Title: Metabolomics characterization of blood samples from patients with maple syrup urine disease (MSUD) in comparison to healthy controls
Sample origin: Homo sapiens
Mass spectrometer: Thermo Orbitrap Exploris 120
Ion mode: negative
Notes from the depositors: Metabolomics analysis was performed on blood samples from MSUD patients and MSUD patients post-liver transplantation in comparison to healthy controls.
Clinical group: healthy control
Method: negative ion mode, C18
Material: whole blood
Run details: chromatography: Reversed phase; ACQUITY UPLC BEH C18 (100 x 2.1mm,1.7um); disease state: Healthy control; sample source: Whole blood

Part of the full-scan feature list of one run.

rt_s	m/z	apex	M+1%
116	581.2407	8.4e4	-
116	680.0358	8.3e4	-
116	538.9488	7.2e4	-
116	673.1866	7.1e4	-
116	144.9406	6.1e4	-
116	433.2226	5.9e4	-
116	329.1971	5.4e4	-
116	353.2333	7.6e5	21
116	368.9766	5.5e5	-
116	377.2333	2.5e5	-
116	162.9338	2.3e5	-
116	596.3208	1.4e5	35
116	297.2072	1.1e5	-
116	478.1985	1.1e5	-
116	263.0345	1.1e5	-
116	463.1613	5.9e4	-
116	234.8199	5.4e4	-
116	216.8538	5.7e5	-
116	239.1289	2.6e5	-
116	508.2682	2.5e5	-
116	99.9258	1.7e5	-
116	457.2444	1.2e5	-
116	247.0722	9.0e4	-
116	232.9738	5.5e4	-
116	179.0714	5.5e4	-
117	243.1966	3.5e5	21
117	519.1493	2.4e5	30
117	500.1668	1.4e5	-
117	193.1234	7.5e4	-
117	263.1289	7.2e4	-
117	551.2822	5.7e4	-
117	287.2141	5.7e4	-
117	117.0207	5.5e4	-
117	447.1344	6.9e5	22
117	249.0779	5.0e5	30
117	202.8570	2.6e5	-
117	193.0870	1.2e5	-
117	350.2054	7.4e4	-
117	648.1880	5.7e4	-
117	145.9236	5.6e4	-
